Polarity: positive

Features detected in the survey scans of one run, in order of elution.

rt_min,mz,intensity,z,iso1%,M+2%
4.48,257.975,4.9e3,-,-,-
4.51,198.940,1.4e4,-,-,-
4.51,318.879,1.2e4,-,-,-
4.51,316.054,1.1e4,-,-,-
4.51,194.153,9.3e3,-,-,-
4.51,280.099,8.1e3,-,-,-
4.51,100.113,5.5e3,-,-,-
4.52,255.945,2.0e4,-,-,-
4.56,557.223,5.1e3,1,40,-
4.60,287.173,1.0e4,1,16,-
4.61,232.927,1.0e4,-,-,-
4.61,272.933,9.3e3,-,-,-
4.62,367.135,8.9e3,1,16,-
4.62,257.975,5.3e3,-,-,-
4.62,316.248,3.8e3,-,-,-
4.63,257.979,5.1e3,-,-,-
4.63,185.022,5.0e3,-,-,-
4.64,250.177,8.9e3,-,-,-
4.65,231.907,6.5e3,-,-,-
4.66,279.092,1.1e4,1,18,-
4.66,301.076,3.8e3,-,-,-
4.67,282.903,4.6e3,-,-,-
4.67,362.192,5.2e3,1,26,-
4.68,171.992,4.2e3,-,-,-
4.69,271.188,7.7e3,-,-,-
4.70,272.936,8.8e3,-,-,-
4.72,231.910,6.2e3,-,-,-
4.72,344.213,4.4e3,1,32,-
4.72,780.551,3.7e3,1,43,-
4.73,308.125,3.7e3,-,-,-
4.74,360.112,4.8e3,1,24,-
4.78,359.290,7.4e3,1,25,-
4.78,260.166,7.0e3,-,-,-
4.80,257.975,4.8e3,-,-,-
4.82,165.045,4.3e3,-,-,-
4.84,282.907,4.3e3,-,-,-
4.86,272.933,9.8e3,-,-,-
4.86,309.131,6.1e3,1,13,-
4.86,365.279,3.8e3,-,-,-
4.87,255.157,3.7e3,-,-,-
4.88,257.975,5.4e3,-,-,-
4.88,90.507,4.6e3,-,-,-
4.89,185.115,4.0e3,-,-,-
4.90,219.897,4.7e3,-,-,-
4.90,257.979,5.6e3,-,-,-
4.93,130.966,2.4e4,1,5,-
4.94,318.298,4.5e3,1,18,-
4.98,245.077,5.0e3,-,-,-
4.99,288.291,9.4e3,-,-,-
4.99,616.174,4.4e3,1,45,-
4.99,385.305,8.4e3,1,22,-
5.00,185.114,4.2e3,-,-,-
5.00,126.989,4.9e3,-,-,-
5.01,272.936,9.9e3,-,-,-
5.01,88.953,1.8e4,-,-,-
5.01,188.919,1.2e4,-,-,-
5.01,280.100,8.5e3,-,-,-
5.01,192.941,5.3e3,-,-,-
5.02,167.012,2.0e4,-,-,-
5.02,158.960,9.7e3,-,-,-
5.03,257.979,5.2e3,-,-,-
5.04,272.257,8.6e3,-,-,-
5.05,128.951,1.4e4,-,-,-
5.07,239.966,1.2e4,1,18,-
5.07,257.975,4.8e3,-,-,-
5.09,123.040,1.3e4,-,-,-
5.10,215.158,1.5e4,-,-,-
5.10,443.233,6.6e3,1,30,-
5.11,491.228,1.0e4,1,23,56
5.11,535.205,5.9e3,1,23,101
5.11,244.261,5.3e3,-,-,-
5.11,218.151,4.4e3,-,-,-
5.11,318.104,6.5e3,1,16,46
5.12,231.907,6.6e3,-,-,-
5.12,244.264,5.4e3,-,-,-
5.13,257.975,4.9e3,1,23,-
5.13,208.943,5.3e3,-,-,-
5.14,416.351,7.3e3,1,29,-
5.15,254.246,1.5e4,1,18,-
5.16,350.987,4.2e3,-,-,-
5.16,348.988,4.1e3,-,-,-
5.17,348.214,4.8e3,1,20,-
5.17,255.942,1.7e4,-,-,-
5.17,214.252,1.3e4,1,14,-
5.17,184.002,1.2e4,-,-,-
5.18,443.232,4.4e3,-,-,-
5.21,256.299,6.3e3,1,19,-
5.21,388.307,4.3e3,1,29,-
5.21,388.302,4.7e3,-,-,-
5.21,82.014,4.5e3,-,-,-
5.22,288.287,3.9e3,-,-,-
5.24,344.280,2.2e4,1,17,-
5.27,282.907,4.6e3,-,-,-
5.27,238.216,5.2e3,-,-,-
5.28,219.899,4.1e3,-,-,-
5.28,255.945,1.8e4,-,-,-
5.29,839.262,4.3e3,1,24,-
5.30,839.662,4.8e3,-,-,-
5.30,839.866,3.9e3,-,-,-
5.30,839.462,5.1e3,-,-,-
5.31,369.350,4.1e3,1,31,-
5.31,257.979,4.2e3,-,-,-
5.33,174.127,1.1e4,1,14,-
5.34,280.263,1.3e4,1,19,-
5.34,209.190,4.7e3,1,18,-
5.34,369.311,5.4e3,-,-,-
5.36,324.235,1.0e4,1,20,-
5.36,185.114,4.4e3,-,-,-
5.37,134.117,8.4e3,-,-,-
5.37,156.041,5.4e3,-,-,-
5.37,257.975,4.7e3,1,23,-
5.40,282.903,4.6e3,-,-,-
5.41,219.896,4.2e3,-,-,-
5.41,453.169,6.7e3,-,-,-
5.41,514.318,4.1e3,1,38,-
5.42,437.192,1.8e4,1,23,5
5.42,415.211,6.0e3,1,22,-
5.42,358.296,4.3e3,-,-,-
5.44,362.173,5.1e3,1,27,-
5.45,159.076,8.7e3,-,-,-
5.45,482.323,6.2e3,1,29,-
5.45,268.261,4.6e3,-,-,-
5.45,238.112,2.2e4,2,23,-
5.45,325.138,9.9e3,1,16,-
5.45,307.128,7.8e3,1,17,-
5.45,521.217,5.1e3,-,-,-
5.45,230.119,3.7e3,2,40,-
5.48,185.112,3.9e3,-,-,-
5.49,337.233,4.0e3,1,17,-
5.50,293.209,8.2e3,1,15,-
5.50,226.145,3.7e3,2,32,-
5.50,370.294,1.2e4,-,-,-
5.50,395.325,6.0e3,1,29,-
5.51,457.229,5.6e3,1,27,-
5.51,88.954,1.9e4,-,-,-
5.51,188.920,1.1e4,-,-,-
5.51,318.878,1.1e4,-,-,-
5.51,101.950,8.3e3,-,-,-
5.51,231.908,8.1e3,-,-,-
5.51,345.882,7.4e3,-,-,-
5.51,151.035,6.1e3,-,-,-
5.51,192.942,4.2e3,-,-,-
5.52,539.207,1.3e4,1,24,-
5.53,255.945,1.9e4,-,-,-
5.55,258.278,5.5e3,1,18,-
5.56,318.301,8.0e3,1,19,-
5.56,282.903,4.6e3,-,-,-
5.57,318.297,8.0e3,-,-,-
5.58,225.911,3.7e3,-,-,-
5.61,455.383,1.4e4,1,26,5
5.61,382.317,9.4e3,1,24,-
5.62,256.954,4.2e3,-,-,-
5.62,355.286,1.3e4,1,15,-
5.62,175.132,5.8e3,-,-,-
5.62,253.633,4.7e3,-,-,-
5.63,104.107,5.8e3,-,-,-
5.63,253.629,5.1e3,-,-,-
5.63,321.133,5.0e3,1,21,-
5.64,282.277,1.7e4,1,20,-
5.64,263.201,1.1e4,-,-,-
5.64,300.289,3.8e3,1,19,-
5.66,396.310,1.0e4,1,23,-
5.66,257.979,4.1e3,-,-,-
5.68,518.326,3.8e3,1,34,-
5.69,494.322,6.0e3,-,-,-
5.69,272.933,9.8e3,-,-,-
5.70,350.254,5.6e3,-,-,-
5.74,149.061,4.2e3,-,-,-
5.74,289.139,2.4e4,1,14,-
5.74,322.270,1.6e4,1,18,-
5.74,255.942,1.6e4,-,-,-
5.74,252.269,1.1e4,1,17,-
5.74,264.268,8.2e3,-,-,-
5.74,384.241,5.3e3,1,24,-
5.76,272.936,8.8e3,-,-,-
5.77,393.261,4.9e3,-,-,-
5.78,452.276,1.1e4,-,-,-
5.80,516.305,5.6e3,1,27,-
5.81,104.106,1.4e4,1,5,-
5.81,266.638,1.3e4,2,26,-
5.81,374.316,1.0e4,1,22,-
5.81,215.092,4.9e3,-,-,-
5.81,73.532,3.7e3,-,-,-
5.81,242.282,9.2e3,-,-,-
5.83,255.193,1.4e4,1,12,-
5.84,257.979,3.7e3,-,-,-
5.85,81.521,1.9e4,-,-,-
5.85,304.300,1.4e4,1,20,-
5.85,258.278,9.2e3,1,16,-
5.85,272.933,8.9e3,-,-,-
5.85,277.236,5.0e3,-,-,-
5.86,343.245,2.3e4,1,17,-
5.86,321.263,1.3e4,1,19,-
5.86,527.131,1.0e4,1,26,11
5.87,511.156,1.6e4,1,26,7
5.87,256.299,4.9e3,1,17,-
5.88,478.291,8.5e3,1,25,-
5.89,324.287,5.1e3,1,18,-
5.91,415.353,1.9e4,1,24,3
5.91,502.292,1.3e4,1,27,-
5.91,279.647,1.0e4,2,30,-
5.91,542.320,5.3e3,1,28,-
5.93,544.337,1.8e4,1,30,8
5.93,257.975,3.7e3,1,23,-
5.94,252.269,3.7e3,-,-,-
5.96,442.353,1.2e4,1,26,-
5.96,703.573,4.6e3,-,-,-
5.96,635.250,3.8e3,1,30,-
5.96,482.324,1.4e4,1,22,-
5.96,579.292,4.3e3,1,29,-
5.97,570.284,5.1e3,1,33,-
5.97,301.216,4.3e3,-,-,-
5.97,526.291,2.4e4,1,25,7
5.98,659.249,1.4e4,1,27,6
5.98,643.281,1.1e4,1,31,-
5.98,330.128,6.6e3,2,35,-
5.98,621.303,3.8e3,-,-,-
5.98,603.292,2.3e4,-,-,-
5.98,522.282,6.1e3,1,28,-
5.99,546.279,4.2e3,1,27,-
5.99,302.214,8.7e3,1,17,-
5.99,479.185,7.5e3,-,-,-
5.99,303.648,7.4e3,2,34,-
5.99,516.241,6.7e3,1,24,-
5.99,361.272,6.4e3,-,-,-
5.99,337.272,6.1e3,1,25,-
6.00,473.197,7.8e3,1,24,-
6.00,500.273,6.8e3,1,20,-
6.00,258.623,6.4e3,-,-,-
6.00,497.198,4.7e3,1,25,-
6.00,540.240,4.2e3,-,-,-
6.00,460.279,3.9e3,-,-,-
6.00,590.320,3.9e3,-,-,-
6.01,524.269,4.8e3,-,-,-
6.01,88.953,1.8e4,-,-,-
6.01,316.054,1.0e4,-,-,-
6.01,231.907,8.1e3,-,-,-
6.01,273.955,6.3e3,-,-,-
6.01,100.112,4.6e3,-,-,-
6.02,558.291,4.6e3,1,27,-
6.02,566.320,1.7e4,1,24,-
6.02,628.291,6.9e3,1,27,-
6.02,313.634,4.9e3,2,43,-
6.03,457.398,1.5e4,1,25,-
6.03,321.623,1.2e4,2,35,-
6.03,459.355,1.1e4,-,-,-
6.03,327.075,3.9e3,1,21,-
6.04,314.305,6.9e3,1,22,-
6.07,472.340,9.0e3,1,33,6
6.11,330.335,1.3e4,1,23,-
6.12,386.325,1.9e4,1,27,5
6.12,235.169,9.8e3,-,-,-
6.13,528.307,4.9e3,1,32,-
6.14,508.340,1.0e4,1,25,-
6.14,424.553,5.2e3,-,-,-
6.15,313.272,7.2e3,1,19,-
6.15,454.291,1.0e4,1,21,-
6.15,358.204,3.7e3,-,-,-
6.16,570.353,9.9e3,1,32,-
6.16,335.188,4.6e3,-,-,-
6.16,282.903,4.4e3,-,-,-
6.16,462.297,7.2e3,-,-,-
6.16,376.331,5.5e3,-,-,-
6.17,518.322,2.1e4,1,23,-
6.17,580.291,1.1e4,1,28,7
6.17,269.301,6.0e3,-,-,-
6.18,309.622,5.4e3,2,31,-
6.19,340.321,1.4e4,1,22,-
6.20,495.340,4.0e3,2,49,-
6.21,473.326,6.2e3,2,43,-
6.21,928.621,4.5e3,1,44,-
6.22,928.612,3.9e3,1,51,-
6.22,474.356,5.3e3,1,30,-
6.23,884.591,1.0e4,1,44,13
6.23,451.312,6.3e3,2,43,-
6.23,231.907,4.7e3,-,-,-
6.23,301.075,3.9e3,-,-,-
6.24,285.221,7.5e3,-,-,-
6.24,61.008,6.0e3,-,-,-
6.24,359.189,1.0e4,1,23,-
6.24,845.518,4.3e3,1,36,-
6.25,412.340,6.7e3,-,-,-
6.25,332.329,5.4e3,-,-,-
6.25,504.307,5.3e3,1,25,-
6.25,801.496,9.8e3,1,40,10
6.25,398.326,4.8e3,1,25,-
6.26,327.230,1.2e4,1,25,-
6.27,757.469,2.4e4,1,35,-
6.27,292.658,6.7e3,2,31,-
6.27,297.261,3.7e3,-,-,-
6.28,316.231,1.1e4,1,22,7
6.28,358.262,8.6e3,-,-,-
6.28,151.096,6.8e3,-,-,-
6.28,329.209,5.9e3,-,-,-
6.28,729.416,5.9e3,1,39,17
6.28,436.282,2.2e4,1,21,-
6.28,246.623,2.2e4,2,23,-
6.28,492.240,1.9e4,1,18,-
6.28,336.310,9.2e3,1,22,-
6.28,708.757,7.9e3,-,-,-
6.28,691.462,6.6e3,-,-,-
6.28,255.628,5.3e3,-,-,-
6.28,538.243,5.2e3,-,-,-
6.28,380.336,3.8e3,-,-,-
6.29,449.197,1.1e4,1,17,12
6.29,454.511,5.9e3,-,-,-
6.29,530.323,4.3e3,1,29,-
6.29,685.390,8.4e3,1,34,-
6.29,343.196,3.7e3,2,36,-
6.30,664.723,1.8e4,-,-,-
6.30,390.336,4.0e3,1,25,-
6.30,692.482,3.9e3,-,-,-
6.31,494.290,1.4e4,2,46,-
6.31,647.435,1.2e4,-,-,-
6.31,598.276,7.5e3,-,-,-
6.31,991.667,6.2e3,1,39,-
6.31,557.799,5.8e3,2,47,-
6.31,177.955,5.6e3,-,-,-
6.31,665.257,4.9e3,-,-,-
6.32,603.298,2.0e4,1,21,-
6.32,603.408,1.6e4,-,-,-
6.32,564.313,1.4e4,1,38,19
6.32,301.633,1.4e4,2,39,-
6.32,502.347,1.2e4,1,29,-
6.32,526.301,1.1e4,2,52,-
6.32,641.364,1.0e4,1,35,17
6.32,507.323,1.0e4,2,61,-
6.32,497.972,1.0e4,-,-,-
6.32,318.118,6.0e3,-,-,-
6.32,586.300,5.6e3,1,42,-
6.32,618.246,5.2e3,-,-,-
6.32,762.981,4.7e3,2,89,-
6.32,259.658,4.6e3,2,36,-
6.32,356.528,4.4e3,3,61,-
6.32,664.243,4.1e3,-,-,-
6.32,374.189,4.1e3,2,40,-
6.32,565.781,3.7e3,1,28,-
6.32,450.357,2.2e4,1,23,4
6.32,339.289,2.1e4,1,20,-
6.32,184.072,9.8e3,-,-,-
6.32,280.170,8.8e3,-,-,-
6.32,535.295,8.7e3,1,40,-
6.32,289.177,8.0e3,2,44,-
6.32,524.299,7.7e3,1,35,-
6.32,602.273,6.1e3,-,-,-
6.32,269.643,5.0e3,-,-,-
6.32,595.260,4.5e3,1,32,-
6.32,321.182,4.2e3,-,-,-
6.32,475.215,4.0e3,-,-,-
6.32,570.265,3.9e3,-,-,-
6.33,259.631,4.4e3,-,-,-
6.33,604.435,7.0e3,-,-,-
6.34,559.382,2.3e4,-,-,-
6.34,544.337,1.9e4,-,-,-
6.34,528.317,5.5e3,2,44,-
6.35,280.657,2.0e4,2,34,-
6.35,299.170,4.7e3,2,27,-
6.35,365.134,1.3e4,1,21,-
6.35,606.307,6.0e3,1,32,-
6.36,553.311,1.3e4,-,-,-
6.36,165.988,4.2e3,-,-,-
6.36,184.002,8.3e3,-,-,-
6.37,399.249,2.0e4,-,-,-
6.37,488.583,1.2e4,-,-,-
6.37,516.387,9.6e3,1,27,-
6.37,509.287,1.1e4,1,29,10
6.38,465.259,7.6e3,1,26,-
6.38,472.358,1.4e4,1,24,-
6.38,428.329,1.1e4,1,22,-
6.38,315.180,5.8e3,-,-,-
6.39,405.462,1.3e4,-,-,-
6.39,271.154,1.0e4,1,16,-
6.39,239.962,8.4e3,1,22,18
6.39,435.307,6.7e3,2,55,-
6.39,761.587,5.0e3,-,-,-
6.39,484.296,4.6e3,1,24,-
6.39,317.209,1.6e4,1,18,-
6.39,333.332,7.9e3,1,13,-
6.39,356.279,5.8e3,1,22,-
6.39,277.216,4.3e3,-,-,-
6.39,377.207,3.8e3,-,-,-
6.40,400.810,1.4e4,-,-,-
6.40,401.812,6.6e3,-,-,-
6.40,341.268,5.7e3,1,20,-
6.40,391.244,4.7e3,1,27,-
6.40,231.907,4.4e3,-,-,-
6.41,408.293,2.3e4,1,27,8
6.41,430.274,1.1e4,1,24,8
6.41,303.231,1.1e4,1,22,-
6.43,329.247,5.5e3,1,24,-
6.43,316.230,1.6e4,-,-,-
6.43,605.546,4.5e3,-,-,-
6.44,305.246,6.4e3,1,23,-
6.44,301.607,4.4e3,2,37,-
6.45,251.642,5.7e3,2,39,-
6.45,536.228,4.6e3,1,32,42
6.45,308.294,3.8e3,-,-,-
6.45,239.633,1.4e4,2,26,-
6.45,498.230,6.8e3,-,-,-
6.45,459.243,5.3e3,-,-,-
